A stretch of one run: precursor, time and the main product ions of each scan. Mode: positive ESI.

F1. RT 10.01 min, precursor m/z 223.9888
m/z = 82.0519,83.9334,102.9572,107.0520,116.9717,117.9785,125.0719,131.9515,132.9585,142.9556,143.9614,145.9979,167.9718,177.9640
norm. int. = 11,10,15,10,100,19,36,10,44,17,14,14,11,12

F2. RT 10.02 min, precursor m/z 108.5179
m/z = 81.0459,88.0047,89.9508,92.9468,96.1053,97.0106,103.9572,106.0151,107.0123
norm. int. = 17,12,15,19,22,100,9,32,14

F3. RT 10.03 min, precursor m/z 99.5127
m/z = 74.9378,76.9969,86.9873,88.0045,90.9482,92.9473,96.0095,97.0110
norm. int. = 13,16,14,24,16,10,13,100

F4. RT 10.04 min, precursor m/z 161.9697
m/z = 74.9374,75.9459,78.9286,90.9499,93.9529,103.9461,114.9527,115.9646,116.9716,118.9427,121.9610,122.0842,126.9726,138.9580
norm. int. = 22,21,12,7,5,12,20,25,100,18,8,16,14,20

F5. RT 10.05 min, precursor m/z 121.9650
m/z = 78.0346,80.9315,89.9516,92.9002,93.9596,96.0440,97.9508,98.9416,99.9461,108.9462,109.0115,116.9715,117.9575,121.9644
norm. int. = 11,53,9,10,9,8,11,100,9,14,13,10,10,47

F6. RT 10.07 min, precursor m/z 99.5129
m/z = 87.0040,88.0067,96.0068,97.0078,98.0087
norm. int. = 55,68,25,100,24

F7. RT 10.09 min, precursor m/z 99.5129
m/z = 87.0045,88.0051,90.9490,92.9487,93.9549,94.9431,97.0091
norm. int. = 35,11,20,30,13,6,100

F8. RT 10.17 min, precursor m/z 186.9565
m/z = 74.9527,90.9477,97.9693,104.9540,107.0655,114.9733,116.9700,118.9443,118.9675,119.9744,120.9705,128.9556,135.9415,136.9552
norm. int. = 19,45,30,19,29,21,37,37,100,50,24,28,28,47

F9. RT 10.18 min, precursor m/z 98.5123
m/z = 84.0040,87.0048,90.9495,92.9490,93.0089,96.0101
norm. int. = 86,41,60,13,15,100

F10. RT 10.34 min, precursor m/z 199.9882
m/z = 89.9407,90.9482,91.9566,97.9716,107.9510,108.9577,117.9385,125.9601,128.9495,132.9570,135.9468,140.9543,146.9619,153.9561
norm. int. = 41,100,24,28,40,45,21,52,50,49,27,24,35,42

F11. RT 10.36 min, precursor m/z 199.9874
m/z = 90.9481,96.0681,107.9507,108.9550,114.9703,125.9607,128.1436,128.9509,131.9750,135.9479,146.9632,153.9604,158.9698,167.9960
norm. int. = 100,15,27,45,57,58,14,50,15,14,45,25,18,21

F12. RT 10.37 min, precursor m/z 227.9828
m/z = 90.9480,97.9663,113.9634,114.9711,117.9379,118.9425,118.9667,119.9506,129.9540,131.9744,135.9477,136.9532,181.9482,186.9560
norm. int. = 100,44,77,30,34,57,50,30,28,51,56,60,44,54

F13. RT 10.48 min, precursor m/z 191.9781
m/z = 79.0506,95.0859,100.9949,103.9578,105.9640,115.0258,115.9528,119.9727,123.9642,133.9615,136.9230,144.9487,149.9531,167.9617
norm. int. = 12,12,15,13,17,18,12,14,100,16,12,24,18,19

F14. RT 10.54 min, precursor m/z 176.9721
m/z = 84.9593,90.9478,91.0531,94.9014,107.9471,113.9931,116.9904,118.9332,125.9589,132.9600,135.9411,137.0150,146.9625,154.9611
norm. int. = 27,100,34,27,24,13,16,13,29,26,15,14,33,14

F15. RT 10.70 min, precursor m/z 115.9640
m/z = 74.9376,75.9381,90.9501,91.9476,92.9473,93.0001,100.0265,101.0178,102.9317,109.9595,110.9591,113.9617
norm. int. = 100,11,29,23,29,16,14,18,8,16,27,8

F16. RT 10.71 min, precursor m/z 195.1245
m/z = 75.0419,107.0465,109.9576,114.9678,116.9656,130.9326,135.0467,155.9604,162.9673,170.9151,171.9965,172.0347,176.0747,184.9551
norm. int. = 22,22,18,19,15,8,100,11,16,13,12,8,22,29

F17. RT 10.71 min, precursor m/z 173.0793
m/z = 84.9594,90.9031,90.9487,100.9421,107.9486,108.9587,113.9692,115.9618,117.9474,125.9609,126.9221,130.9655,133.9765,148.9774
norm. int. = 44,28,34,24,48,39,20,16,23,100,27,20,19,39

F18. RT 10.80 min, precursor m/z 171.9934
m/z = 85.9453,88.9559,89.9373,90.9482,102.9698,107.9538,108.9587,114.9689,115.9526,116.9677,125.9609,131.9841,148.9769,167.1018
norm. int. = 16,13,16,39,12,22,18,14,13,18,60,17,100,14

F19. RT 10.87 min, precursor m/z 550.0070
m/z = 90.9461,92.9502,95.0118,95.9582,115.9629,133.9705,182.9533,198.0565,321.9214,339.9459,340.8874,345.6766,526.9965,527.9752
norm. int. = 23,26,26,21,100,64,23,25,34,33,26,25,32,25

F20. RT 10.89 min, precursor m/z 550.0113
m/z = 74.9393,90.9475,92.0290,115.9577,117.9590,129.9848,133.9698,136.0681,212.9151,247.9300,299.9249,321.9268,341.9364,421.5028
norm. int. = 29,40,29,23,28,28,100,21,30,49,22,21,25,24

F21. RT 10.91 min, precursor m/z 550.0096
m/z = 74.9320,90.9464,95.0107,115.9626,133.9724,202.9609,226.8963,245.9341,247.9304,289.8357,321.9328,331.2240,348.9731,374.7871
norm. int. = 22,35,26,76,100,27,26,32,90,22,30,21,26,21

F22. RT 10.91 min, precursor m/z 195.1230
m/z = 74.9318,84.0127,95.0487,103.9580,104.9714,107.0493,118.9545,124.0537,131.9309,135.0441,143.9299,149.0661,172.9449,180.9159
norm. int. = 9,9,9,15,9,41,9,9,8,100,8,8,8,11

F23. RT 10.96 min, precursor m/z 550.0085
m/z = 76.9343,90.9467,115.9607,117.9591,126.9703,133.9713,151.9763,184.9585,207.9582,234.9670,246.9233,247.9345,321.9289,362.9279
norm. int. = 38,37,100,29,30,60,33,35,37,31,34,64,30,39

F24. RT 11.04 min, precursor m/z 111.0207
m/z = 77.9987,87.0040,87.9281,88.0048,89.0004,90.9498,96.0098,97.0091,99.9488,102.9541,105.0151,106.0151,108.0157,108.9583
norm. int. = 10,74,7,5,5,10,100,34,24,10,13,32,6,13

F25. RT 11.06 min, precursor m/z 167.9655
m/z = 74.9760,84.9598,85.9477,102.9689,119.9645,120.9695,129.9659,144.9819,148.9798,149.9344
norm. int. = 9,100,4,10,11,9,4,7,5,5

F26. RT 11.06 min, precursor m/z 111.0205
m/z = 79.9966,86.9841,87.0047,90.9478,92.0565,96.0092,97.0108,97.0316,98.0136,99.9497,105.0151,106.0161,107.9537,108.9604
norm. int. = 10,7,100,12,9,97,58,11,10,42,17,31,8,25

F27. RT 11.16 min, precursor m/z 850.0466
m/z = 153.0027,175.9884,245.9387,246.9242,299.9269,319.9250,360.9448,411.9412,543.9667,655.9877,675.9784,808.0024,809.0014,850.0547
norm. int. = 11,14,35,9,15,10,8,15,9,9,12,100,12,19

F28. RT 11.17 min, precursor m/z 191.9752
m/z = 105.9633,114.9710,116.9677,117.9648,118.9446,118.9720,123.9654,125.9897,131.9746,132.9021,132.9601,133.9592,145.9568,168.9510
norm. int. = 27,13,13,12,25,10,100,10,14,9,12,10,12,12

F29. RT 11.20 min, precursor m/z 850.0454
m/z = 175.9846,245.9411,247.9305,248.9211,299.9193,317.9401,410.9727,523.9612,543.9533,675.9800,695.9933,808.0017,809.0019,850.0512
norm. int. = 6,12,7,6,8,8,6,7,8,12,7,100,15,11

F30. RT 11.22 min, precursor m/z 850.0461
m/z = 228.9067,228.9660,245.9381,250.9083,254.9725,357.9509,523.9648,543.9647,617.4910,675.9857,693.9826,807.9343,808.0024,808.9940
norm. int. = 13,11,23,11,13,14,14,11,10,23,10,10,100,33

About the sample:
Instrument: maXis
Preparation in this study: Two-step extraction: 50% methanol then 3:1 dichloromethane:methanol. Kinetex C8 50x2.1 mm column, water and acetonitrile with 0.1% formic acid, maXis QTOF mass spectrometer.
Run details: run type: pooled QC
Data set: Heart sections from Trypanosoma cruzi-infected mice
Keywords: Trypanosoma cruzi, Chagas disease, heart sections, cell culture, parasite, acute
